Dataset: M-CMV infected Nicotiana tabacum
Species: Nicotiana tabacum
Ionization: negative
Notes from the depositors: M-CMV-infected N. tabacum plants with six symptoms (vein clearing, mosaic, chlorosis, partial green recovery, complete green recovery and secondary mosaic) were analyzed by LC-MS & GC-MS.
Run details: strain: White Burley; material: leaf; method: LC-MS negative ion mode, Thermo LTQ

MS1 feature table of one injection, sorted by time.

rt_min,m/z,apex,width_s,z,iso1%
1.91,385.2,1.3e3,2,-,-
1.91,383.2,1.3e3,2,-,-
1.91,344.1,1.2e3,3,-,-
1.91,218.0,1.1e3,3,-,-
1.91,555.5,1.0e3,4,-,-
1.91,509.1,9.0e2,2,-,-
1.91,289.9,9.0e2,2,-,-
1.91,386.3,8.1e2,5,-,-
1.91,399.2,7.7e2,3,-,-
1.91,401.3,7.7e2,2,-,-
1.91,303.0,7.0e2,7,-,-
1.91,341.3,6.7e2,3,-,-
1.92,358.2,3.6e3,2,1,37
1.92,231.1,2.7e3,3,-,-
1.92,382.2,1.5e3,2,-,-
1.92,289.0,1.5e3,2,-,-
1.92,333.0,1.0e3,3,-,-
1.92,216.1,7.8e2,2,-,-
1.92,274.2,7.1e2,3,-,-
1.93,307.2,4.0e3,2,1,18
1.93,265.2,1.3e3,3,-,-
1.93,323.1,6.8e2,6,-,-
1.94,270.1,4.9e3,1,-,-
1.94,233.1,1.5e3,3,-,-
1.94,373.2,8.7e2,12,-,-
1.94,362.3,7.2e2,3,-,-
1.94,258.2,3.3e3,2,-,-
1.94,247.0,2.3e3,2,-,-
1.94,222.1,2.3e3,4,-,-
1.94,369.1,1.1e3,3,-,-
1.94,248.1,9.6e2,2,-,-
1.94,325.7,8.4e2,3,-,-
1.94,226.0,8.1e2,17,-,-
1.95,245.0,2.1e3,4,-,-
1.95,387.3,1.2e3,2,-,-
1.96,111.1,2.0e3,6,-,-
1.96,208.1,1.5e3,2,-,-
1.96,551.3,7.0e2,1,1,58
1.97,243.1,1.9e3,2,-,-
1.97,398.4,1.1e3,2,-,-
1.98,98.4,4.2e3,2,-,-
1.98,250.3,1.7e3,11,-,-
1.98,265.1,2.7e3,3,-,-
1.98,331.0,2.6e3,2,-,-
1.98,335.2,1.4e3,2,-,-
1.98,515.2,1.2e3,2,1,28
1.98,419.2,6.6e2,3,-,-
1.99,327.2,3.9e3,2,1,27
1.99,266.1,2.1e3,2,-,-
1.99,703.8,7.1e2,5,-,-
2.01,278.1,3.9e3,2,-,-
2.01,236.3,2.9e3,2,-,-
2.02,398.2,2.5e3,1,1,24
2.02,377.2,8.6e2,4,-,-
2.02,402.3,6.6e2,12,-,-
2.02,352.7,1.7e3,3,1,31
2.02,401.2,1.4e3,3,-,-
2.02,481.2,1.2e3,3,-,-
2.02,400.4,7.9e2,2,-,-
2.02,324.3,7.7e2,3,-,-
2.03,436.3,9.3e2,2,-,-
2.03,317.6,8.8e2,4,-,-
2.03,274.9,8.8e2,8,-,-
2.04,251.0,3.2e3,2,1,13
2.04,345.1,2.2e3,2,-,-
2.04,403.2,1.4e3,2,-,-
2.04,359.2,1.1e3,2,-,-
2.05,98.1,2.7e3,11,-,-
2.05,325.1,1.0e3,5,-,-
2.05,277.1,8.3e2,5,-,-
2.05,445.4,6.6e2,5,-,-
2.06,286.2,1.3e3,3,-,-
2.06,319.3,1.2e3,5,-,-
2.06,287.2,1.1e3,7,-,-
2.06,463.3,7.8e2,1,-,-
2.06,299.3,7.5e2,2,-,-
2.06,487.5,6.9e2,3,-,-
2.06,292.4,6.6e2,9,-,-
2.06,372.2,6.6e2,8,-,-
2.07,407.1,1.5e3,3,-,-
2.07,206.3,1.4e3,2,-,-
2.07,292.0,9.2e2,4,-,-
2.07,382.2,3.8e3,2,1,29
2.07,504.2,1.9e3,2,1,33
2.07,499.3,7.6e2,1,-,-
2.08,403.3,1.4e3,2,-,-
2.08,156.1,1.4e3,5,-,-
2.08,278.7,1.3e3,3,-,-
2.09,449.2,2.5e3,1,1,30
2.09,223.9,1.1e3,3,-,-
2.09,353.1,8.4e2,2,-,-
2.11,132.1,5.6e3,3,-,-
2.11,366.6,7.0e2,4,-,-
2.11,544.0,6.8e2,2,-,-
2.11,258.8,8.6e2,3,-,-
2.11,315.0,7.9e2,5,-,-
2.11,506.2,7.1e2,3,1,49
2.12,182.0,2.6e3,4,-,-
2.12,289.2,2.2e3,3,-,-
2.12,160.2,1.3e3,7,-,-
2.12,329.2,1.0e3,3,-,-
2.12,344.3,8.1e2,5,-,-
2.12,314.3,7.4e2,8,-,-
2.12,317.0,7.2e2,5,-,-
2.12,459.9,6.6e2,4,-,-
2.12,388.6,6.6e2,5,-,-
2.13,221.0,1.2e3,6,-,-
2.13,337.2,1.1e3,2,1,35
2.13,263.1,7.4e2,6,-,-
2.13,252.3,7.0e2,2,-,-
2.14,267.1,1.4e3,3,-,-
2.14,192.1,1.3e3,4,-,-
2.15,595.2,1.6e3,2,-,-
2.15,401.2,9.0e2,4,-,-
2.15,288.3,8.1e2,4,-,-
2.15,471.3,6.6e2,5,-,-
2.16,188.1,3.6e3,2,-,-
2.16,111.1,2.2e3,5,-,-
2.16,231.1,1.8e3,2,-,-
2.16,272.2,9.6e2,3,-,-
2.16,259.2,8.3e2,2,-,-
2.16,353.4,7.8e2,1,-,-
2.16,307.2,7.2e2,7,-,-
2.16,311.3,6.7e2,2,-,-
2.16,647.6,3.7e3,3,-,-
2.16,246.1,2.7e3,2,-,-
2.16,307.7,2.6e3,4,-,-
2.16,367.2,2.6e3,2,1,38
2.16,529.2,1.9e3,2,-,-
2.16,244.1,1.3e3,3,-,-
2.16,873.8,1.2e3,2,-,-
2.16,395.3,1.1e3,3,-,-
2.16,530.2,1.1e3,2,-,-
2.16,414.2,9.9e2,3,-,-
2.16,369.4,9.2e2,3,-,-
2.16,309.0,8.0e2,4,-,-
2.17,455.3,4.8e3,2,1,36
2.17,624.0,4.2e3,2,-,-
2.17,253.3,3.5e3,3,-,-
2.17,248.1,1.8e3,3,-,-
2.17,663.4,1.6e3,3,-,-
2.17,331.2,1.3e3,4,1,22
2.17,959.1,1.2e3,2,1,30
2.17,446.3,1.1e3,2,-,-
2.17,271.1,1.1e3,7,-,-
2.17,266.1,1.0e3,9,-,-
2.17,240.1,9.3e2,3,-,-
2.17,879.4,8.8e2,3,1,51
2.17,267.9,7.9e2,4,-,-
2.17,957.1,7.8e2,2,-,-
2.18,292.1,3.2e3,3,1,24
2.18,438.2,3.1e3,2,-,-
2.18,454.2,1.8e3,2,-,-
2.18,230.1,1.3e3,6,-,-
2.18,321.1,1.2e3,6,-,-
2.18,383.6,1.1e3,4,-,-
2.18,479.4,7.1e2,4,-,-
2.18,515.3,6.9e2,3,-,-
2.18,550.5,6.8e2,4,-,-
2.18,222.2,2.0e3,5,-,-
2.18,302.0,1.7e3,2,-,-
2.18,258.2,9.6e2,2,-,-
2.18,220.2,8.8e2,5,-,-
2.18,301.4,7.2e2,3,-,-
2.19,302.8,7.6e2,3,-,-
2.19,278.3,7.4e2,10,-,-
2.19,405.2,6.6e2,4,-,-
2.20,295.3,2.1e3,2,1,30
2.20,434.3,8.1e2,3,-,-
2.21,386.2,1.6e3,2,-,-
2.21,451.2,1.0e3,5,-,-
2.21,450.2,6.7e2,5,-,-
2.22,289.0,5.1e3,2,-,-
2.22,245.1,2.5e3,2,-,-
2.22,423.2,2.4e3,2,1,37
2.22,86.3,1.4e3,12,-,-
2.23,344.4,8.4e2,3,-,-
2.23,389.2,1.1e3,5,-,-
2.23,339.2,1.0e3,2,-,-
2.23,259.0,7.6e2,3,-,-
2.23,491.4,6.6e2,2,-,-
2.24,180.0,3.2e3,4,-,-
2.24,160.2,1.9e3,5,-,-
2.24,411.2,1.1e3,2,-,-
2.25,286.2,1.1e3,5,-,-
2.25,620.1,6.9e2,3,-,-
2.26,264.2,1.2e3,8,-,-
2.26,365.3,6.6e2,10,-,-
2.27,288.9,3.8e3,3,-,-
2.27,250.9,2.1e3,12,-,-
2.27,417.3,2.0e3,2,-,-
2.27,263.1,1.7e3,2,-,-
2.27,292.1,1.0e3,4,-,-
2.27,388.6,8.2e2,3,-,-
2.27,98.2,3.2e3,8,-,-
2.27,461.3,1.5e3,2,1,37
2.28,367.4,2.5e3,4,-,-
2.28,320.0,9.4e2,5,-,-
2.28,429.4,9.3e2,5,-,-
2.28,252.0,9.1e2,2,-,-
